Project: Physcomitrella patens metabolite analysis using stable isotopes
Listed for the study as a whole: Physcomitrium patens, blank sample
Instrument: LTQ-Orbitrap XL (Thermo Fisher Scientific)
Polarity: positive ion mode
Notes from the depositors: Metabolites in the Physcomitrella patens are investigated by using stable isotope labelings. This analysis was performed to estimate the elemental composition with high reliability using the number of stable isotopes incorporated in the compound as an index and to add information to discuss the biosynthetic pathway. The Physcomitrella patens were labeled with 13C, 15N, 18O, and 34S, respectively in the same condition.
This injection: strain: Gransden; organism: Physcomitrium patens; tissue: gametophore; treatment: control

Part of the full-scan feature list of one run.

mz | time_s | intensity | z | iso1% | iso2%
374.145 | 1424 | 6.0e4 | 1 | 14 | -
452.213 | 1426 | 4.0e4 | 1 | 19 | -
431.676 | 1426 | 2.2e4 | 2 | 63 | -
318.139 | 1428 | 4.6e4 | 2 | 40 | -
850.277 | 1428 | 3.1e4 | - | - | -
617.261 | 1430 | 3.8e4 | 1 | 36 | -
251.185 | 1430 | 3.3e4 | 1 | 16 | -
635.243 | 1430 | 3.2e4 | 1 | 39 | -
304.139 | 1430 | 2.3e4 | - | - | -
571.087 | 1430 | 2.2e4 | - | - | -
395.191 | 1432 | 4.6e4 | 1 | 14 | -
635.293 | 1432 | 4.1e4 | 1 | 21 | 11
357.626 | 1432 | 2.5e4 | 2 | 57 | -
412.218 | 1432 | 2.2e4 | - | - | -
1117.661 | 1435 | 1.6e5 | 1 | 85 | 6
1117.460 | 1435 | 3.9e4 | - | - | -
657.253 | 1435 | 3.8e4 | 1 | 32 | -
353.121 | 1435 | 2.4e4 | 2 | 40 | -
1104.055 | 1435 | 2.2e4 | - | - | -
1269.535 | 1435 | 2.0e4 | 1 | 67 | 25
102.091 | 1437 | 1.4e5 | - | - | -
377.174 | 1437 | 1.2e5 | 1 | 17 | -
680.329 | 1437 | 6.5e4 | 1 | 39 | 7
345.099 | 1437 | 5.0e4 | 2 | 38 | -
365.612 | 1437 | 3.7e4 | 2 | 39 | -
666.313 | 1437 | 2.1e4 | 1 | 44 | -
635.233 | 1437 | 2.0e4 | 1 | 28 | -
366.176 | 1439 | 5.8e4 | 1 | 12 | -
335.113 | 1439 | 5.0e4 | - | - | -
231.050 | 1439 | 2.5e4 | - | - | -
651.266 | 1448 | 8.5e4 | 1 | 31 | -
1115.863 | 1450 | 1.9e5 | - | - | -
1394.077 | 1450 | 5.1e4 | - | - | -
1116.264 | 1450 | 4.3e4 | - | - | -
1101.056 | 1450 | 3.3e4 | 1 | 10 | -
382.171 | 1450 | 2.3e4 | - | - | -
453.248 | 1450 | 2.2e4 | - | - | -
1116.464 | 1452 | 1.9e4 | - | - | -
467.214 | 1457 | 2.4e4 | - | - | -
158.003 | 1460 | 1.9e5 | - | - | -
304.176 | 1467 | 5.5e4 | 1 | 10 | -
461.238 | 1470 | 5.1e4 | - | - | -
199.180 | 1472 | 3.3e4 | - | - | -
450.197 | 1472 | 2.5e4 | - | - | -
102.091 | 1475 | 1.5e5 | - | - | -
171.149 | 1475 | 1.4e5 | - | - | -
736.209 | 1475 | 3.9e4 | 1 | 34 | -
490.229 | 1475 | 2.9e4 | - | - | -
167.013 | 1475 | 2.9e4 | - | - | -
428.228 | 1477 | 4.0e4 | 1 | 21 | -
561.302 | 1477 | 3.1e4 | 1 | 33 | -
635.244 | 1482 | 5.0e4 | 1 | 39 | 20
476.249 | 1482 | 2.7e4 | 1 | 18 | -
532.275 | 1482 | 1.9e4 | - | - | -
309.108 | 1484 | 1.1e5 | 1 | 15 | -
635.289 | 1484 | 4.9e4 | 1 | 36 | 11
365.612 | 1484 | 3.4e4 | 2 | 42 | -
1141.167 | 1484 | 2.5e4 | 1 | 69 | -
617.261 | 1488 | 4.5e4 | 1 | 29 | -
232.980 | 1490 | 6.8e4 | - | - | -
657.253 | 1490 | 4.0e4 | 1 | 31 | -
345.099 | 1490 | 3.9e4 | 2 | 37 | -
734.188 | 1490 | 3.0e4 | 1 | 35 | -
666.313 | 1490 | 2.4e4 | 1 | 35 | -
102.091 | 1493 | 1.7e5 | - | - | -
680.329 | 1493 | 9.7e4 | 1 | 33 | 8
689.190 | 1493 | 4.9e4 | 1 | 39 | -
1269.535 | 1493 | 4.3e4 | 1 | 72 | 26
635.246 | 1493 | 3.7e4 | 1 | 50 | -
135.102 | 1493 | 2.0e4 | - | - | -
337.113 | 1493 | 1.9e4 | 2 | 32 | -
710.302 | 1495 | 6.8e4 | 1 | 34 | 7
102.092 | 1497 | 1.3e5 | - | - | -
651.266 | 1497 | 2.6e4 | 1 | 40 | -
426.197 | 1499 | 2.0e4 | - | - | -
171.149 | 1502 | 1.3e5 | - | - | -
422.670 | 1502 | 4.0e4 | 2 | 44 | -
454.228 | 1502 | 2.3e4 | 1 | 22 | -
844.333 | 1504 | 1.9e4 | - | - | -
186.956 | 1507 | 1.8e5 | - | - | -
368.192 | 1507 | 1.1e5 | 1 | 16 | -
158.961 | 1507 | 1.1e5 | - | - | -
158.003 | 1512 | 1.6e5 | - | - | -
418.244 | 1512 | 4.3e4 | 1 | 20 | -
732.324 | 1512 | 3.9e4 | 1 | 42 | -
392.228 | 1512 | 2.6e4 | - | - | -
375.201 | 1512 | 1.9e4 | - | - | -
557.259 | 1517 | 1.6e5 | 1 | 27 | 4
474.234 | 1519 | 1.2e5 | 1 | 21 | -
149.045 | 1519 | 1.0e5 | - | - | -
666.333 | 1519 | 6.1e4 | 1 | 29 | -
322.165 | 1519 | 2.3e4 | - | - | -
191.143 | 1522 | 4.7e4 | 1 | 13 | -
439.196 | 1522 | 3.4e4 | - | - | -
244.264 | 1524 | 1.5e5 | 1 | 16 | -
149.045 | 1527 | 1.7e5 | 1 | 3 | 5
190.071 | 1527 | 6.2e4 | - | - | -
306.999 | 1527 | 5.5e4 | 1 | 8 | 5
302.020 | 1527 | 3.7e4 | 1 | 10 | -
357.062 | 1527 | 3.4e4 | 1 | 19 | 10
386.015 | 1527 | 2.9e4 | 1 | 20 | -
167.055 | 1527 | 2.8e4 | - | - | -
252.046 | 1527 | 2.3e4 | - | - | -
278.046 | 1527 | 2.2e4 | - | - | -
305.066 | 1530 | 3.2e4 | - | - | -
335.134 | 1532 | 1.0e5 | 1 | 13 | -
539.249 | 1532 | 7.4e4 | 1 | 26 | -
291.196 | 1532 | 4.1e4 | 1 | 15 | -
431.189 | 1532 | 2.7e4 | 1 | 18 | -
463.126 | 1532 | 2.3e4 | 1 | 24 | -
574.286 | 1532 | 2.1e4 | 1 | 24 | -
158.003 | 1537 | 1.6e5 | 1 | 5 | -
102.091 | 1537 | 1.3e5 | - | - | -
171.149 | 1537 | 1.3e5 | - | - | -
110.020 | 1537 | 7.9e4 | - | - | -
651.266 | 1540 | 4.1e4 | 1 | 39 | -
520.348 | 1542 | 9.6e4 | 1 | 24 | -
244.263 | 1542 | 3.8e4 | - | - | -
476.249 | 1545 | 4.8e4 | 1 | 19 | -
459.222 | 1545 | 2.5e4 | - | - | -
529.228 | 1550 | 2.4e4 | 1 | 28 | -
748.282 | 1550 | 2.1e4 | 1 | 39 | -
260.149 | 1550 | 2.1e4 | 1 | 25 | -
158.003 | 1552 | 1.8e5 | - | - | -
186.956 | 1552 | 1.6e5 | - | - | -
102.091 | 1552 | 1.4e5 | - | - | -
195.088 | 1552 | 7.9e4 | - | - | -
546.255 | 1552 | 2.0e4 | - | - | -
466.228 | 1555 | 2.0e4 | 1 | 19 | -
163.133 | 1560 | 1.2e5 | - | - | -
368.192 | 1560 | 4.1e4 | 1 | 20 | -
589.098 | 1560 | 3.1e4 | 1 | 28 | -
581.317 | 1560 | 3.1e4 | 1 | 33 | -
130.008 | 1560 | 2.8e4 | - | - | -
509.259 | 1560 | 2.2e4 | 1 | 25 | -
539.249 | 1563 | 1.5e5 | 1 | 31 | -
556.275 | 1563 | 5.7e4 | 1 | 26 | -
180.159 | 1563 | 5.4e4 | 1 | 9 | 6
374.217 | 1563 | 5.3e4 | 1 | 16 | -
107.070 | 1565 | 4.0e4 | - | - | -
515.249 | 1565 | 2.0e4 | 1 | 26 | -
208.191 | 1568 | 4.6e4 | 1 | 8 | -
474.233 | 1568 | 2.5e4 | 1 | 20 | -
318.191 | 1573 | 5.3e4 | 1 | 18 | -
110.020 | 1576 | 7.7e4 | - | - | -
171.034 | 1576 | 3.6e4 | - | - | -
158.003 | 1578 | 1.9e5 | - | - | -
539.249 | 1578 | 1.5e5 | 1 | 26 | -
102.091 | 1578 | 1.4e5 | - | - | -
199.029 | 1578 | 5.3e4 | - | - | -
481.207 | 1578 | 3.5e4 | 1 | 26 | -
556.275 | 1581 | 3.1e4 | - | - | -
571.087 | 1583 | 5.6e4 | 1 | 35 | -
541.264 | 1583 | 3.2e4 | 1 | 26 | -
651.266 | 1586 | 9.6e4 | 1 | 34 | 5
557.259 | 1586 | 8.5e4 | 1 | 23 | -
102.034 | 1586 | 4.9e4 | - | - | -
587.082 | 1586 | 3.4e4 | 1 | 32 | -
478.228 | 1589 | 3.6e4 | - | - | -
197.117 | 1591 | 8.2e4 | 1 | 11 | -
242.175 | 1591 | 2.4e4 | - | - | -
356.228 | 1594 | 1.7e5 | 1 | 14 | -
177.149 | 1594 | 4.8e4 | - | - | -
623.271 | 1599 | 1.3e5 | 1 | 33 | 6
251.164 | 1599 | 2.4e4 | - | - | -
635.271 | 1604 | 9.8e4 | - | - | -
173.030 | 1604 | 3.3e4 | - | - | -
158.961 | 1607 | 1.7e5 | 1 | 1 | -
855.119 | 1607 | 1.4e5 | 1 | 55 | 14
428.063 | 1607 | 4.0e4 | 2 | 45 | -
238.201 | 1614 | 9.5e4 | 1 | 11 | -
151.097 | 1614 | 4.0e4 | - | - | -
636.275 | 1614 | 3.2e4 | 1 | 23 | -
229.141 | 1614 | 2.7e4 | - | - | -
216.159 | 1614 | 2.4e4 | - | - | -
514.250 | 1614 | 1.9e4 | - | - | -
539.249 | 1616 | 2.4e4 | 1 | 27 | -
1141.167 | 1616 | 2.4e4 | 1 | 75 | 26
521.238 | 1619 | 2.3e4 | 1 | 29 | -
110.020 | 1621 | 8.7e4 | - | - | -
681.277 | 1621 | 2.0e4 | 1 | 40 | -
589.098 | 1623 | 1.4e5 | 1 | 34 | 6
607.108 | 1623 | 1.4e5 | 1 | 28 | 6
649.287 | 1629 | 5.8e4 | 1 | 35 | -
737.349 | 1629 | 2.1e4 | 1 | 33 | -
225.149 | 1631 | 4.4e4 | - | - | -
366.191 | 1631 | 2.8e4 | 1 | 20 | -
207.138 | 1631 | 1.9e4 | - | - | -
605.093 | 1634 | 6.6e4 | 1 | 30 | -
102.091 | 1639 | 1.4e5 | - | - | -
891.140 | 1641 | 1.9e4 | 1 | 42 | -
873.130 | 1644 | 2.9e4 | 1 | 51 | 13
423.222 | 1646 | 4.4e4 | 1 | 24 | -
440.249 | 1646 | 2.5e4 | - | - | -
530.260 | 1649 | 6.8e4 | 1 | 29 | -
623.270 | 1649 | 5.1e4 | 1 | 31 | -
640.296 | 1649 | 4.3e4 | 1 | 28 | -
605.259 | 1649 | 2.0e4 | 1 | 26 | -
453.248 | 1654 | 1.4e5 | 1 | 25 | -
537.291 | 1654 | 3.5e4 | 1 | 28 | -
291.196 | 1654 | 2.5e4 | - | - | -
621.087 | 1654 | 2.3e4 | 1 | 32 | -
247.169 | 1654 | 2.0e4 | - | - | -
105.055 | 1657 | 1.6e5 | - | - | -
855.119 | 1657 | 9.5e4 | 1 | 48 | 11
161.117 | 1657 | 6.8e4 | 1 | 6 | -
694.364 | 1657 | 3.9e4 | 1 | 31 | -
554.317 | 1657 | 3.2e4 | - | - | -
428.063 | 1657 | 1.9e4 | 2 | 66 | -
158.003 | 1659 | 1.6e5 | - | - | -
694.307 | 1662 | 1.6e5 | 1 | 37 | -
161.081 | 1662 | 1.9e4 | - | - | -
713.349 | 1667 | 5.9e4 | 1 | 27 | -
274.165 | 1670 | 5.8e4 | 1 | 12 | -
171.149 | 1672 | 1.2e5 | - | - | -
110.020 | 1677 | 8.8e4 | - | - | -
649.287 | 1677 | 8.0e4 | 1 | 30 | -
183.078 | 1677 | 2.5e4 | - | - | -
132.004 | 1680 | 2.8e4 | - | - | -
516.280 | 1680 | 2.5e4 | 1 | 27 | -
113.964 | 1680 | 2.1e4 | - | - | -
102.091 | 1683 | 1.5e5 | - | - | -
539.249 | 1683 | 2.2e4 | 1 | 26 | -
158.003 | 1685 | 1.6e5 | - | - | -
286.274 | 1688 | 3.9e4 | - | - | -
289.071 | 1693 | 3.8e4 | - | - | -
499.254 | 1695 | 3.4e4 | 1 | 21 | -
453.248 | 1695 | 3.4e4 | 1 | 20 | -
552.302 | 1698 | 5.2e4 | 1 | 20 | -
442.185 | 1698 | 2.4e4 | - | - | -
305.123 | 1700 | 1.9e5 | 1 | 17 | -
102.091 | 1700 | 1.7e5 | - | - | -
201.039 | 1700 | 1.7e5 | 1 | 7 | -
456.244 | 1700 | 1.5e5 | 1 | 20 | -
335.134 | 1700 | 1.5e5 | 1 | 14 | -
478.113 | 1700 | 1.3e5 | 1 | 19 | -
673.255 | 1700 | 1.1e5 | 1 | 27 | -
406.056 | 1700 | 1.0e5 | 1 | 15 | 8
299.113 | 1700 | 9.9e4 | 1 | 13 | -
353.144 | 1700 | 9.6e4 | 1 | 15 | -
463.158 | 1700 | 8.9e4 | 1 | 16 | 4
456.208 | 1700 | 8.8e4 | 1 | 16 | -
806.251 | 1700 | 7.9e4 | 1 | 29 | 11
293.087 | 1700 | 7.7e4 | - | - | -
407.191 | 1700 | 7.0e4 | 1 | 13 | -
537.291 | 1700 | 6.6e4 | 1 | 29 | -
902.307 | 1700 | 6.4e4 | 1 | 37 | -
275.076 | 1700 | 5.2e4 | - | - | -
405.048 | 1700 | 5.0e4 | - | - | -
143.034 | 1700 | 4.9e4 | - | - | -
195.102 | 1700 | 4.7e4 | - | - | -
664.258 | 1700 | 4.6e4 | 2 | 55 | -
444.175 | 1700 | 4.6e4 | 2 | 37 | -
105.018 | 1700 | 3.9e4 | - | - | -
554.317 | 1700 | 3.8e4 | 1 | 21 | -
830.250 | 1700 | 3.7e4 | 1 | 31 | -
219.050 | 1700 | 3.6e4 | - | - | -
1290.618 | 1700 | 3.5e4 | - | - | -
311.097 | 1700 | 3.4e4 | - | - | -
281.102 | 1700 | 3.3e4 | - | - | -
495.165 | 1700 | 2.9e4 | 1 | 34 | -
290.087 | 1700 | 2.8e4 | - | - | -
229.034 | 1700 | 2.8e4 | - | - | -
213.039 | 1700 | 2.7e4 | - | - | -
319.102 | 1700 | 2.6e4 | - | - | -
873.354 | 1700 | 2.5e4 | - | - | -
484.239 | 1700 | 2.5e4 | - | - | -
758.193 | 1700 | 2.1e4 | - | - | -
145.050 | 1700 | 2.1e4 | - | - | -
211.043 | 1700 | 2.0e4 | - | - | -
617.192 | 1700 | 1.9e4 | - | - | -
203.057 | 1700 | 1.9e4 | - | - | -
442.217 | 1702 | 7.9e4 | 1 | 20 | -
232.078 | 1702 | 5.2e4 | 2 | 18 | -
421.079 | 1702 | 4.1e4 | 1 | 13 | -
442.259 | 1702 | 3.6e4 | - | - | -
442.177 | 1702 | 3.0e4 | - | - | -
442.275 | 1702 | 3.0e4 | - | - | -
442.199 | 1702 | 2.8e4 | - | - | -
442.195 | 1702 | 2.6e4 | - | - | -
195.545 | 1702 | 2.6e4 | - | - | -
442.240 | 1704 | 1.2e5 | 1 | 13 | -
442.216 | 1704 | 1.1e5 | 1 | 14 | -
443.243 | 1704 | 2.4e4 | - | - | -
843.364 | 1706 | 3.1e4 | 1 | 40 | -
860.391 | 1706 | 2.2e4 | 1 | 55 | -
587.082 | 1708 | 6.5e4 | 1 | 27 | -
394.207 | 1708 | 4.1e4 | 1 | 18 | -
694.307 | 1713 | 9.4e4 | 1 | 32 | 7
102.091 | 1716 | 1.6e5 | - | - | -
227.983 | 1716 | 1.2e5 | 1 | 4 | -
199.988 | 1716 | 1.1e5 | 1 | 3 | -
112.018 | 1716 | 3.5e4 | - | - | -
184.961 | 1716 | 2.3e4 | - | - | -
177.091 | 1716 | 1.9e4 | - | - | -
110.020 | 1718 | 8.7e4 | - | - | -
223.064 | 1718 | 7.2e4 | - | - | -
571.087 | 1718 | 4.7e4 | 1 | 40 | -
213.112 | 1718 | 2.6e4 | - | - | -
177.149 | 1721 | 1.3e5 | 1 | 8 | -
866.423 | 1721 | 4.2e4 | - | - | -
158.003 | 1723 | 1.4e5 | - | - | -
272.295 | 1726 | 2.6e4 | - | - | -
289.071 | 1728 | 5.7e4 | 1 | 11 | -
587.082 | 1731 | 6.6e4 | 1 | 33 | -
637.287 | 1734 | 3.2e4 | 1 | 31 | -
634.195 | 1736 | 3.0e4 | 1 | 21 | -
694.307 | 1738 | 5.6e4 | 1 | 39 | -
158.003 | 1741 | 1.4e5 | - | - | -
556.275 | 1743 | 1.1e5 | 1 | 31 | 3
271.242 | 1743 | 3.3e4 | 1 | 23 | -
591.113 | 1745 | 7.4e4 | 1 | 29 | 6
619.276 | 1745 | 5.5e4 | 1 | 38 | 7
573.103 | 1745 | 4.7e4 | - | - | -
181.122 | 1748 | 9.1e4 | 1 | 9 | -
163.112 | 1748 | 1.9e4 | - | - | -
110.020 | 1753 | 8.0e4 | - | - | -
626.317 | 1753 | 4.0e4 | 1 | 33 | -
591.280 | 1753 | 2.9e4 | 1 | 31 | -
184.961 | 1753 | 2.2e4 | - | - | -
325.216 | 1753 | 2.0e4 | - | - | -
230.175 | 1755 | 4.1e4 | - | - | -
227.128 | 1758 | 3.6e4 | 1 | 12 | -
102.092 | 1761 | 1.3e5 | - | - | -
171.149 | 1761 | 1.3e5 | - | - | -
290.196 | 1763 | 2.4e4 | - | - | -
182.985 | 1766 | 6.4e4 | - | - | -
141.959 | 1768 | 2.5e4 | - | - | -
524.262 | 1771 | 2.3e4 | - | - | -
158.961 | 1778 | 6.9e4 | - | - | -
325.249 | 1778 | 4.1e4 | 1 | 16 | -
320.170 | 1778 | 3.0e4 | - | - | -
189.091 | 1781 | 8.6e4 | 1 | 9 | -
320.058 | 1781 | 5.7e4 | 1 | 11 | -
225.112 | 1781 | 4.0e4 | - | - | -
396.223 | 1791 | 1.2e5 | 1 | 17 | -
361.186 | 1791 | 2.8e4 | - | - | -
343.175 | 1791 | 2.2e4 | - | - | -
566.309 | 1791 | 2.0e4 | - | - | -
171.149 | 1794 | 1.2e5 | - | - | -
110.020 | 1794 | 9.4e4 | - | - | -
633.415 | 1794 | 3.9e4 | 1 | 44 | 12
456.244 | 1796 | 7.0e4 | 1 | 22 | -
539.249 | 1799 | 7.8e4 | 1 | 27 | -
521.238 | 1799 | 4.8e4 | 1 | 24 | -
102.034 | 1799 | 4.5e4 | - | - | -
556.275 | 1799 | 3.8e4 | 1 | 33 | -
575.118 | 1799 | 3.0e4 | 1 | 30 | -
102.091 | 1801 | 1.7e5 | - | - | -
572.343 | 1801 | 1.5e5 | 1 | 33 | 4
1125.396 | 1801 | 2.2e4 | 1 | 56 | -
249.060 | 1801 | 2.0e4 | - | - | -
650.262 | 1801 | 1.9e4 | - | - | -
225.112 | 1804 | 1.5e5 | 1 | 10 | -
1141.167 | 1804 | 7.7e4 | 1 | 65 | 23
320.058 | 1804 | 2.5e4 | - | - | -
189.091 | 1806 | 1.9e5 | 1 | 11 | -
193.122 | 1806 | 1.2e5 | 1 | 10 | -
161.096 | 1806 | 8.7e4 | - | - | -
183.138 | 1806 | 4.3e4 | - | - | -
574.106 | 1806 | 2.3e4 | - | - | -
306.079 | 1806 | 2.1e4 | - | - | -
265.052 | 1806 | 2.0e4 | - | - | -
201.149 | 1808 | 1.3e5 | 1 | 11 | -
619.276 | 1808 | 8.8e4 | 1 | 33 | 6
216.196 | 1808 | 4.7e4 | - | - | -
200.237 | 1808 | 2.5e4 | - | - | -
111.020 | 1811 | 1.1e5 | - | - | -
305.071 | 1811 | 2.5e4 | - | - | -
209.117 | 1816 | 5.2e4 | 1 | 13 | -
227.128 | 1816 | 2.7e4 | - | - | -
102.091 | 1819 | 1.8e5 | - | - | -
171.149 | 1819 | 1.2e5 | - | - | -
182.985 | 1819 | 6.4e4 | - | - | -
334.295 | 1819 | 4.7e4 | - | - | -
539.249 | 1821 | 1.3e5 | 1 | 25 | -
521.238 | 1821 | 1.3e5 | 1 | 30 | -
556.275 | 1821 | 7.6e4 | 1 | 26 | -
388.233 | 1826 | 2.1e4 | 1 | 25 | -
227.983 | 1829 | 1.4e5 | 1 | 6 | -
199.988 | 1829 | 1.4e5 | - | - | -
112.018 | 1829 | 4.4e4 | - | - | -
184.961 | 1829 | 2.5e4 | - | - | -
303.884 | 1831 | 2.7e4 | - | - | -
184.986 | 1831 | 1.9e4 | - | - | -
111.020 | 1834 | 1.0e5 | - | - | -
1141.167 | 1834 | 6.8e4 | 1 | 62 | 21
193.122 | 1836 | 9.2e4 | 1 | 9 | -
232.980 | 1836 | 6.9e4 | 1 | 3 | -
650.338 | 1836 | 3.0e4 | - | - | -
149.956 | 1836 | 2.4e4 | - | - | -
575.117 | 1839 | 4.3e4 | - | - | -
102.091 | 1843 | 1.7e5 | - | - | -
175.096 | 1843 | 2.7e4 | - | - | -
595.275 | 1846 | 2.8e4 | 1 | 30 | -
167.013 | 1846 | 2.2e4 | - | - | -
158.003 | 1848 | 1.0e5 | - | - | -
209.154 | 1851 | 7.7e4 | 1 | 11 | -
213.149 | 1853 | 1.6e5 | - | - | -
191.143 | 1853 | 4.5e4 | 1 | 13 | -
